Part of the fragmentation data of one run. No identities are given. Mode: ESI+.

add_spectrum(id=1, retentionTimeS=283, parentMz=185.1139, x=np.array([95.078, 111.040, 127.076, 159.101, 161.098, 166.127, 185.111]), int=np.array([10, 9, 14, 5, 6, 16, 100]))

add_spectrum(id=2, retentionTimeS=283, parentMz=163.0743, x=np.array([105.006, 105.034, 107.068, 131.045, 163.071]), int=np.array([6, 22, 10, 6, 100]))

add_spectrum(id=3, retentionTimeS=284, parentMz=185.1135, x=np.array([86.102, 91.039, 97.063, 109.099, 116.097, 117.051, 131.005, 144.864, 160.975, 178.979, 185.113]), int=np.array([9, 7, 14, 11, 11, 9, 7, 5, 8, 8, 100]))

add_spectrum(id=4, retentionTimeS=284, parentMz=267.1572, x=np.array([100.121, 109.109, 119.090, 123.041, 123.105, 129.061, 151.112, 161.117, 167.100, 205.051, 207.031, 231.141, 245.053, 248.196, 249.147, 250.124, 251.168, 251.197, 257.054, 261.112, 264.101, 267.155]), int=np.array([7, 8, 14, 12, 11, 8, 15, 12, 11, 8, 8, 15, 7, 14, 8, 12, 8, 23, 11, 8, 9, 100]))

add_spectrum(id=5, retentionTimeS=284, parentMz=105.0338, x=np.array([95.040, 105.033]), int=np.array([11, 100]))

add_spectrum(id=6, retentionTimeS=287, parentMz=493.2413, x=np.array([109.065, 109.103, 125.101, 133.106, 180.069, 189.121, 195.001, 209.087, 225.145, 233.081, 265.125, 269.126, 293.194, 309.151, 322.207, 336.243, 356.266, 475.235, 491.211, 491.279, 491.299, 493.246]), int=np.array([13, 22, 17, 19, 17, 14, 16, 19, 13, 25, 15, 14, 21, 13, 16, 23, 14, 18, 16, 21, 28, 100]))

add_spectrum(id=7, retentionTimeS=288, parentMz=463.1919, x=np.array([140.071, 149.091, 169.066, 233.076, 235.053, 243.087, 261.110, 277.211, 280.185, 291.168, 292.057, 309.181, 322.138, 343.153, 347.100, 381.059, 404.233, 409.966, 444.273, 461.206, 461.257, 463.195]), int=np.array([6, 4, 5, 9, 6, 10, 12, 7, 10, 4, 4, 5, 5, 4, 9, 6, 7, 5, 5, 5, 18, 100]))

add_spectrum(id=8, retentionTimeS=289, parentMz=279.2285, x=np.array([81.063, 95.092, 111.113, 121.097, 127.087, 137.062, 137.132, 139.029, 151.110, 177.159, 179.088, 179.145, 180.074, 195.106, 201.141, 205.153, 208.986, 249.092, 253.246, 277.120, 277.171, 279.228]), int=np.array([12, 15, 16, 13, 11, 8, 9, 14, 10, 10, 10, 12, 8, 16, 10, 8, 12, 12, 11, 12, 10, 100]))

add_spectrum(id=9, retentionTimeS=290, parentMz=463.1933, x=np.array([175.141, 215.003, 217.084, 219.061, 233.082, 243.090, 255.135, 261.098, 273.157, 274.176, 294.186, 299.074, 324.171, 366.229, 413.149, 443.270, 445.268, 460.329, 461.085, 461.241, 461.309, 463.191]), int=np.array([6, 8, 8, 8, 7, 8, 10, 6, 8, 6, 9, 7, 10, 6, 6, 6, 8, 6, 7, 10, 8, 100]))

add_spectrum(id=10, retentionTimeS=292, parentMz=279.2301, x=np.array([108.090, 116.055, 124.123, 132.088, 133.101, 149.097, 165.136, 170.138, 173.138, 175.152, 178.165, 209.090, 233.129, 234.229, 243.225, 244.230, 261.146, 261.195, 263.194, 277.145, 277.182, 279.229]), int=np.array([11, 12, 11, 10, 11, 10, 12, 14, 9, 10, 9, 10, 13, 10, 10, 10, 14, 9, 12, 12, 10, 100]))

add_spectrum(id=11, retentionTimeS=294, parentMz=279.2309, x=np.array([93.073, 95.084, 105.020, 109.103, 121.051, 121.065, 127.104, 128.105, 149.132, 162.080, 167.106, 181.116, 205.131, 209.204, 213.846, 218.105, 233.216, 243.202, 261.192, 261.218, 263.189, 279.227]), int=np.array([9, 7, 9, 8, 8, 7, 11, 10, 11, 8, 7, 7, 7, 8, 8, 7, 13, 14, 10, 23, 9, 100]))

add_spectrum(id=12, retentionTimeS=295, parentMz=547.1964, x=np.array([137.077, 231.165, 233.071, 276.134, 336.810, 337.005, 337.102, 337.180, 338.047, 338.106, 339.078, 339.111, 339.158, 492.318]), int=np.array([3, 2, 13, 2, 2, 3, 100, 2, 2, 23, 3, 2, 3, 2]))

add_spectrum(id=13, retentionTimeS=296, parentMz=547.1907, x=np.array([217.166, 227.138, 233.076, 234.089, 256.093, 261.085, 261.111, 276.144, 293.204, 308.144, 324.934, 335.196, 336.095, 337.101, 338.107, 339.115, 363.175, 545.203, 545.319, 545.358]), int=np.array([2, 3, 29, 3, 2, 2, 8, 3, 2, 2, 2, 2, 3, 100, 23, 3, 2, 2, 5, 3]))

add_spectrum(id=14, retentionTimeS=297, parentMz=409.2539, x=np.array([123.081, 127.112, 167.046, 171.067, 189.109, 196.096, 206.119, 214.968, 221.142, 236.084, 243.092, 249.151, 275.178, 287.046, 341.247, 363.258, 375.311, 390.247, 391.243, 393.323, 407.211, 409.253]), int=np.array([3, 5, 3, 4, 3, 4, 4, 3, 6, 4, 3, 3, 4, 3, 3, 4, 3, 3, 3, 3, 10, 100]))

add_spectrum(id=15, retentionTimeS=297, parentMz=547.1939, x=np.array([143.079, 213.106, 227.133, 233.043, 233.081, 261.111, 265.128, 309.207, 323.161, 334.165, 334.989, 335.096, 337.020, 337.103, 337.231, 338.038, 338.108, 339.105, 355.213, 545.250, 545.271, 545.307]), int=np.array([2, 3, 3, 3, 24, 8, 3, 3, 3, 2, 2, 4, 5, 100, 4, 2, 22, 5, 3, 2, 3, 3]))

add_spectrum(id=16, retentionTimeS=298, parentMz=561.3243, x=np.array([171.104, 177.080, 189.114, 213.112, 227.120, 245.132, 263.163, 337.108, 355.209, 369.225, 373.225, 374.213, 374.233, 387.240, 401.206, 415.252, 525.314, 526.311, 543.307, 559.289, 559.335, 561.316]), int=np.array([35, 25, 40, 83, 76, 30, 29, 100, 81, 42, 89, 28, 29, 48, 31, 25, 65, 36, 63, 33, 37, 94]))

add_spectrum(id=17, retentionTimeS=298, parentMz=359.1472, x=np.array([135.081, 163.070, 164.075, 165.120, 185.110, 196.104, 197.121, 207.073, 240.052, 252.153, 263.129, 267.086, 267.177, 272.067, 281.224, 302.123, 303.231, 321.217, 325.176, 339.188, 343.222, 357.267]), int=np.array([11, 100, 15, 13, 15, 10, 11, 10, 8, 11, 8, 13, 12, 11, 14, 8, 10, 12, 11, 14, 11, 15]))

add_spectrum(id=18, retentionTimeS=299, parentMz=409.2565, x=np.array([164.064, 181.090, 181.117, 189.104, 194.116, 209.112, 213.074, 220.178, 236.161, 237.174, 242.124, 245.028, 259.100, 282.095, 304.087, 318.218, 321.200, 385.151, 390.281, 391.201, 407.206, 409.256]), int=np.array([14, 15, 13, 13, 16, 13, 13, 16, 13, 13, 14, 19, 14, 13, 16, 17, 12, 16, 17, 22, 53, 100]))

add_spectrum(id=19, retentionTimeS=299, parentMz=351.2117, x=np.array([95.080, 107.081, 127.107, 141.054, 157.060, 164.915, 181.104, 182.066, 192.103, 195.036, 195.101, 239.130, 246.162, 259.201, 277.219, 285.037, 309.182, 317.229, 334.220, 349.200, 349.242, 351.208]), int=np.array([6, 8, 6, 6, 10, 5, 6, 9, 7, 5, 7, 8, 5, 5, 6, 5, 8, 5, 5, 26, 5, 100]))

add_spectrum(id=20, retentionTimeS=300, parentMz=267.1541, x=np.array([137.094, 155.108, 163.151, 177.022, 179.134, 207.176, 209.114, 221.003, 249.153, 249.176, 251.198, 263.067, 265.205, 267.158]), int=np.array([18, 18, 9, 13, 11, 19, 13, 11, 11, 6, 14, 11, 8, 100]))

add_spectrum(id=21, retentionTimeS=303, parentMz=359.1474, x=np.array([105.034, 109.061, 124.081, 125.095, 143.077, 147.041, 153.054, 159.114, 162.998, 163.073, 167.104, 173.128, 177.128, 185.114, 219.154, 244.164, 292.150, 323.214, 325.114, 357.134, 357.207, 359.144]), int=np.array([33, 15, 15, 18, 19, 56, 18, 15, 15, 100, 16, 21, 22, 20, 15, 17, 21, 17, 19, 18, 16, 83]))

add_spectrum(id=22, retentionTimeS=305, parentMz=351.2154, x=np.array([105.039, 108.058, 124.089, 149.068, 171.118, 183.091, 195.103, 207.097, 209.106, 241.089, 241.195, 247.132, 249.143, 275.135, 279.104, 293.158, 327.150, 333.293, 335.172, 349.179, 349.218, 351.211]), int=np.array([10, 11, 9, 9, 13, 8, 11, 9, 14, 21, 15, 10, 11, 8, 8, 13, 9, 19, 8, 17, 22, 100]))

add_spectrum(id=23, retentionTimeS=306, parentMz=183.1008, x=np.array([77.981, 124.050, 125.935, 137.092, 137.958, 139.153, 141.956, 160.958, 166.093, 178.992, 183.098]), int=np.array([7, 28, 18, 5, 20, 15, 31, 22, 22, 23, 100]))

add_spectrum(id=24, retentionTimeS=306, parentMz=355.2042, x=np.array([97.057, 133.087, 149.054, 191.066, 205.118, 225.130, 233.160, 233.178, 247.084, 263.229, 278.208, 281.236, 303.168, 319.213, 321.160, 331.312, 336.183, 337.259, 353.140, 353.180, 353.225, 355.204]), int=np.array([21, 19, 35, 46, 19, 20, 18, 18, 18, 20, 23, 19, 22, 20, 19, 27, 38, 31, 20, 50, 37, 100]))

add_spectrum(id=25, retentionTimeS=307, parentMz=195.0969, x=np.array([149.132, 168.056, 176.115, 195.099]), int=np.array([39, 22, 14, 100]))

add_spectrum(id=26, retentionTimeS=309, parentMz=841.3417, x=np.array([183.129, 227.136, 233.100, 243.134, 251.073, 279.166, 280.158, 400.202, 524.225, 601.270, 602.248, 661.288, 721.305, 721.382, 722.280, 781.245, 781.318, 781.367, 782.306, 782.323, 783.328, 841.343]), int=np.array([7, 8, 8, 8, 8, 8, 9, 7, 7, 7, 9, 8, 15, 9, 10, 17, 19, 8, 11, 14, 8, 100]))

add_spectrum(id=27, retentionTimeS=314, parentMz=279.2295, x=np.array([109.091, 111.120, 118.041, 127.104, 133.099, 139.078, 167.095, 173.132, 179.148, 191.081, 193.115, 196.133, 207.128, 213.125, 219.212, 220.024, 234.161, 261.216, 262.226, 263.236, 277.221, 279.228]), int=np.array([29, 23, 31, 22, 38, 19, 24, 20, 22, 23, 23, 21, 19, 32, 28, 23, 28, 21, 30, 34, 52, 100]))

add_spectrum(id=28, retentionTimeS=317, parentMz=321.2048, x=np.array([105.034, 125.101, 143.069, 163.150, 176.055, 179.145, 185.095, 197.204, 201.151, 213.042, 221.125, 243.093, 243.224, 253.081, 259.124, 259.171, 259.206, 261.150, 292.146, 303.239, 311.040, 319.193]), int=np.array([40, 23, 34, 29, 39, 27, 40, 40, 40, 49, 41, 27, 27, 37, 40, 100, 29, 41, 41, 28, 32, 96]))

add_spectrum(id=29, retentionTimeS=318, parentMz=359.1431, x=np.array([104.999, 119.947, 127.091, 127.117, 137.091, 163.073, 164.082, 175.092, 176.098, 177.099, 179.046, 179.068, 180.087, 187.115, 195.096, 209.147, 245.137, 255.194, 281.200, 357.069, 357.173, 357.224]), int=np.array([10, 9, 10, 11, 7, 100, 12, 18, 8, 7, 15, 47, 7, 9, 8, 7, 8, 7, 7, 9, 13, 37]))

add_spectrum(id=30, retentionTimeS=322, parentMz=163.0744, x=np.array([105.024, 105.943, 134.980]), int=np.array([100, 30, 97]))

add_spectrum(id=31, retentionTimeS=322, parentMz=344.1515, x=np.array([95.084, 99.036, 105.033, 106.023, 109.103, 135.078, 141.086, 150.125, 155.098, 162.966, 163.073, 164.043, 164.063, 164.079, 189.107, 227.121, 251.208, 298.211, 325.199, 325.238, 326.198, 342.286]), int=np.array([7, 3, 33, 3, 8, 4, 4, 4, 7, 5, 100, 5, 5, 6, 9, 6, 3, 3, 24, 5, 6, 4]))

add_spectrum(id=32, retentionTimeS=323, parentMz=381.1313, x=np.array([163.090, 193.119, 221.106, 235.131, 245.071, 253.184, 265.258, 267.166, 291.172, 308.221, 339.188, 343.127, 361.211, 365.109, 365.196, 365.227, 366.228, 369.158, 379.117, 379.194, 379.252, 379.300]), int=np.array([21, 49, 19, 15, 13, 15, 12, 12, 11, 12, 12, 12, 14, 20, 18, 26, 12, 13, 100, 12, 49, 18]))

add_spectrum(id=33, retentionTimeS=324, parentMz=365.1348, x=np.array([148.832, 155.072, 199.093, 209.088, 219.112, 237.114, 243.097, 249.150, 274.012, 278.057, 285.193, 293.217, 319.160, 329.189, 329.278, 330.265, 345.168, 345.266, 362.292, 363.198, 363.323, 365.131]), int=np.array([10, 10, 8, 11, 7, 14, 7, 5, 3, 4, 10, 7, 11, 6, 9, 6, 9, 6, 3, 4, 7, 100]))

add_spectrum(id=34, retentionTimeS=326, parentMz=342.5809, x=np.array([105.033, 125.100, 149.059, 150.065, 155.105, 163.074, 164.076, 201.991, 212.977, 215.122, 220.993, 238.963, 238.997, 256.956, 264.982, 265.014, 281.030, 282.978, 283.025, 284.027, 285.027, 309.250]), int=np.array([100, 4, 63, 11, 3, 72, 6, 4, 11, 4, 6, 4, 15, 3, 6, 7, 3, 5, 61, 18, 9, 4]))

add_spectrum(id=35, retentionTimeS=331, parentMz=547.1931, x=np.array([179.069, 233.030, 233.078, 239.129, 301.137, 311.311, 329.084, 337.102, 338.107, 339.098, 545.261, 545.319, 545.356]), int=np.array([2, 5, 18, 2, 2, 2, 2, 100, 16, 3, 3, 5, 3]))

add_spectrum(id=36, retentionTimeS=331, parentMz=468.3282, x=np.array([99.048, 109.027, 135.079, 149.042, 189.118, 236.093, 245.051, 254.215, 257.188, 261.105, 263.076, 267.057, 280.237, 281.190, 282.139, 298.259, 303.138, 341.242, 369.220, 415.207, 452.281, 466.272]), int=np.array([42, 43, 34, 34, 34, 37, 43, 42, 37, 79, 35, 52, 82, 70, 35, 34, 37, 40, 44, 44, 44, 100]))

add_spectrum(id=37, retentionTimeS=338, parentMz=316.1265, x=np.array([95.085, 105.034, 111.084, 121.101, 123.118, 141.126, 149.059, 150.063, 173.114, 175.098, 261.211, 279.232, 280.240, 297.236]), int=np.array([3, 7, 2, 4, 2, 5, 100, 11, 3, 4, 4, 16, 5, 4]))

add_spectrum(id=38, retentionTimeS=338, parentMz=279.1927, x=np.array([81.074, 93.068, 95.085, 111.116, 123.115, 141.116, 141.134, 151.116, 162.137, 165.163, 191.143, 195.129, 221.178, 223.160, 233.190, 243.145, 244.025, 245.234, 261.196, 261.217, 263.241, 279.190]), int=np.array([9, 11, 27, 10, 14, 12, 17, 10, 10, 10, 8, 8, 8, 11, 11, 9, 11, 10, 9, 10, 27, 100]))

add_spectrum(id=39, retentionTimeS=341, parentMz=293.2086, x=np.array([91.056, 108.095, 109.097, 127.072, 179.127, 181.121, 187.103, 189.117, 199.131, 205.116, 209.120, 246.172, 247.099, 247.212, 265.185, 274.138, 275.203, 277.214, 278.061, 281.145, 291.195, 293.207]), int=np.array([8, 6, 8, 8, 6, 5, 7, 8, 5, 9, 6, 8, 7, 14, 6, 6, 15, 6, 5, 7, 20, 100]))

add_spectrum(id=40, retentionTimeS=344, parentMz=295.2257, x=np.array([81.065, 106.070, 107.047, 141.125, 143.071, 147.105, 150.100, 163.129, 191.117, 214.992, 221.129, 231.048, 237.191, 249.206, 275.158, 275.214, 276.187, 277.172, 278.221, 279.176, 279.219, 293.207]), int=np.array([28, 35, 33, 41, 26, 30, 26, 26, 24, 30, 28, 22, 29, 26, 27, 28, 51, 22, 22, 28, 24, 100]))

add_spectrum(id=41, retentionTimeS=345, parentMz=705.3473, x=np.array([113.059, 337.100, 365.135, 366.140, 390.194, 391.157, 391.243, 392.188, 392.248, 393.244, 703.424]), int=np.array([2, 7, 18, 5, 2, 7, 100, 2, 19, 6, 3]))

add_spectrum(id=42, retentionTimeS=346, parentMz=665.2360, x=np.array([159.076, 201.132, 245.070, 334.197, 337.102, 338.106, 339.108, 347.227, 351.069, 351.120, 351.184, 351.213, 352.108, 352.134, 353.103, 355.185, 355.288, 365.137, 367.180, 663.276, 663.327, 663.441]), int=np.array([4, 3, 5, 3, 80, 21, 3, 3, 11, 100, 3, 3, 10, 14, 4, 3, 3, 11, 5, 4, 3, 5]))

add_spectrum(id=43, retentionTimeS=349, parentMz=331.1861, x=np.array([105.037, 149.019, 149.058, 150.050, 163.048, 171.110, 179.138, 209.112, 231.098, 262.159, 265.210, 271.225, 277.227, 285.057, 289.121, 296.222, 297.244, 308.149, 313.279, 315.112, 329.180, 331.183]), int=np.array([7, 8, 100, 13, 5, 6, 6, 5, 5, 5, 5, 7, 5, 5, 5, 5, 5, 6, 7, 6, 6, 69]))

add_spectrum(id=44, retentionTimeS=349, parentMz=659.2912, x=np.array([153.031, 245.124, 289.112, 337.031, 337.097, 338.118, 345.178, 346.119, 346.182, 347.180, 365.149, 657.390]), int=np.array([2, 2, 3, 3, 13, 3, 100, 3, 20, 2, 3, 2]))

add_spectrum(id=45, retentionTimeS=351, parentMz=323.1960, x=np.array([95.088, 105.071, 122.104, 136.996, 167.055, 178.034, 189.164, 193.050, 195.163, 211.008, 211.073, 217.087, 227.127, 247.149, 249.103, 267.137, 283.268, 307.273, 311.116, 321.191, 321.239, 323.194]), int=np.array([12, 12, 15, 45, 15, 9, 9, 13, 15, 8, 25, 12, 12, 12, 9, 37, 35, 21, 9, 25, 15, 100]))

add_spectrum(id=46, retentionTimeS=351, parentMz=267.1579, x=np.array([97.105, 98.986, 121.097, 137.012, 141.116, 149.129, 191.125, 211.174, 223.194, 223.212, 231.212, 249.126, 249.219, 250.156, 251.210, 267.154]), int=np.array([18, 16, 19, 23, 12, 14, 22, 8, 16, 10, 13, 12, 13, 34, 12, 100]))

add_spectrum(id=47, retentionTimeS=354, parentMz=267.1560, x=np.array([85.062, 95.084, 109.089, 125.114, 127.078, 139.111, 149.078, 166.028, 175.145, 190.108, 208.087, 231.180, 245.042, 249.222, 265.152, 265.182, 267.157]), int=np.array([10, 20, 7, 12, 10, 9, 9, 6, 11, 9, 9, 4, 6, 11, 9, 8, 100]))

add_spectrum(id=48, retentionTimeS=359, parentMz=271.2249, x=np.array([95.086, 105.020, 113.097, 114.100, 125.136, 137.069, 150.968, 151.107, 156.099, 165.124, 195.177, 206.193, 212.057, 213.170, 217.191, 218.193, 225.218, 234.207, 235.212, 245.082, 247.230, 251.212]), int=np.array([39, 35, 34, 44, 100, 42, 43, 30, 42, 30, 33, 47, 46, 48, 36, 35, 50, 30, 60, 53, 37, 31]))

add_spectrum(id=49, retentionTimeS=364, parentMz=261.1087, x=np.array([81.063, 95.081, 109.103, 114.079, 121.099, 137.104, 165.074, 165.164, 209.147, 245.218, 261.107]), int=np.array([1, 4, 8, 5, 5, 6, 3, 5, 3, 12, 100]))

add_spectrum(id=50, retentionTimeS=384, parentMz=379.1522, x=np.array([133.944, 213.171, 217.092, 239.180, 245.144, 255.153, 264.201, 267.138, 291.203, 297.247, 317.287, 319.280, 333.180, 341.207, 354.224, 355.150, 361.244, 362.261, 363.306, 371.206, 377.193, 377.238]), int=np.array([18, 16, 20, 22, 17, 18, 14, 25, 14, 19, 17, 19, 20, 16, 20, 17, 18, 17, 100, 29, 17, 41]))

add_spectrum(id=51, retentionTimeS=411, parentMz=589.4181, x=np.array([109.096, 143.113, 186.121, 225.124, 231.084, 277.222, 294.223, 319.154, 369.267, 395.377, 409.346, 410.357, 411.339, 427.307, 428.344, 429.373, 475.204, 546.303, 586.355, 587.371, 587.425, 589.424]), int=np.array([2, 2, 2, 2, 3, 2, 2, 2, 2, 2, 13, 2, 3, 2, 2, 2, 2, 2, 2, 3, 5, 100]))

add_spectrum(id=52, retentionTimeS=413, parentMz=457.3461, x=np.array([183.119, 185.129, 189.130, 207.174, 215.132, 229.127, 229.159, 233.142, 237.162, 239.145, 243.176, 247.172, 271.085, 283.202, 298.132, 401.340, 421.304, 437.343, 439.343, 455.146, 455.350, 457.348]), int=np.array([2, 2, 2, 6, 3, 2, 4, 3, 2, 1, 2, 3, 2, 2, 2, 1, 2, 2, 2, 1, 27, 100]))

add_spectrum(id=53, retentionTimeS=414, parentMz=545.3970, x=np.array([137.129, 171.099, 191.132, 223.130, 233.084, 234.083, 251.187, 256.200, 311.256, 331.264, 337.098, 338.104, 358.289, 377.313, 465.341, 466.343, 474.350, 541.834, 543.248, 543.341, 543.450, 545.395]), int=np.array([2, 2, 2, 2, 2, 2, 2, 2, 2, 2, 13, 5, 2, 2, 3, 2, 2, 2, 2, 3, 2, 100]))

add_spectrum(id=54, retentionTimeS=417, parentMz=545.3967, x=np.array([95.090, 200.091, 227.126, 229.189, 233.082, 257.116, 260.197, 267.124, 313.106, 334.232, 337.027, 337.106, 338.106, 365.281, 423.296, 484.360, 511.384, 543.011, 543.296, 543.337, 543.394, 545.399]), int=np.array([2, 2, 2, 2, 3, 2, 3, 3, 2, 1, 1, 21, 4, 2, 2, 2, 1, 1, 2, 3, 2, 100]))

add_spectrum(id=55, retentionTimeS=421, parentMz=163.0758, x=np.array([105.005, 105.030, 163.073]), int=np.array([18, 48, 100]))

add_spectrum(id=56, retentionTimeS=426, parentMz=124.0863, x=np.array([123.080, 124.035, 124.085]), int=np.array([17, 14, 100]))

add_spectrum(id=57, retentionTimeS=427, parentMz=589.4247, x=np.array([110.105, 111.125, 171.101, 173.132, 176.093, 210.112, 218.056, 233.078, 239.149, 337.104, 347.262, 393.354, 411.361, 412.353, 414.294, 429.351, 429.370, 535.355, 571.409, 572.441, 587.381, 589.425]), int=np.array([7, 10, 8, 8, 6, 7, 6, 7, 6, 21, 8, 34, 46, 7, 8, 10, 10, 8, 12, 7, 12, 100]))

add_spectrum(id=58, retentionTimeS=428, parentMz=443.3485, x=np.array([109.104, 133.098, 137.100, 149.059, 171.110, 175.111, 210.144, 233.093, 236.080, 243.172, 243.208, 258.163, 284.125, 285.184, 343.282, 379.319, 389.169, 398.310, 401.372, 407.325, 441.332, 443.343]), int=np.array([8, 3, 3, 3, 4, 3, 3, 4, 4, 4, 4, 3, 4, 3, 3, 5, 4, 4, 4, 4, 5, 100]))

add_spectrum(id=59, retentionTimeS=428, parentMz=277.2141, x=np.array([177.090, 237.073, 261.224, 277.213]), int=np.array([4, 7, 6, 100]))

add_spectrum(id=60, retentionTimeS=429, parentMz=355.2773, x=np.array([109.100, 142.122, 153.121, 160.110, 162.080, 163.078, 182.071, 197.188, 230.138, 237.119, 240.066, 279.198, 313.295, 315.185, 321.303, 331.284, 332.274, 332.304, 338.340, 353.220, 353.259, 355.281]), int=np.array([5, 4, 5, 4, 6, 4, 5, 5, 4, 5, 6, 5, 9, 6, 4, 3, 3, 7, 10, 5, 12, 100]))

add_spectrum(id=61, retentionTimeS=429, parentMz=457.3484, x=np.array([95.083, 161.133, 181.123, 197.112, 231.212, 245.222, 246.197, 269.186, 279.220, 299.164, 313.198, 325.259, 325.296, 326.290, 413.353, 423.327, 437.351, 439.353, 441.313, 455.309, 455.360, 457.346]), int=np.array([3, 2, 2, 3, 4, 5, 3, 2, 2, 2, 2, 3, 11, 5, 3, 2, 5, 3, 2, 4, 11, 100]))

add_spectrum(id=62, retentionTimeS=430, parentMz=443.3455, x=np.array([137.097, 141.055, 197.131, 202.111, 205.156, 215.151, 247.170, 273.180, 305.246, 315.102, 329.240, 330.282, 333.096, 379.217, 389.166, 407.342, 411.246, 425.377, 427.293, 427.357, 441.277, 441.326]), int=np.array([51, 86, 60, 54, 53, 69, 55, 61, 56, 67, 57, 55, 93, 68, 76, 62, 52, 55, 52, 99, 98, 100]))

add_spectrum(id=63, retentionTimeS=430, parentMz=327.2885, x=np.array([95.084, 133.104, 137.103, 147.108, 175.158, 177.067, 177.183, 182.128, 185.138, 207.167, 221.144, 233.034, 239.205, 249.258, 267.232, 281.278, 292.282, 309.216, 325.162, 325.196, 325.251, 325.272]), int=np.array([13, 10, 13, 21, 15, 8, 4, 13, 10, 14, 13, 19, 19, 9, 10, 13, 17, 13, 23, 100, 27, 31]))

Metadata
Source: Homo sapiens
Acquired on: maXis
Material: skin swab
Treatment: decomposition of donor body outdoors
Extract: 80% methanol
Clinical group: deceased
Method: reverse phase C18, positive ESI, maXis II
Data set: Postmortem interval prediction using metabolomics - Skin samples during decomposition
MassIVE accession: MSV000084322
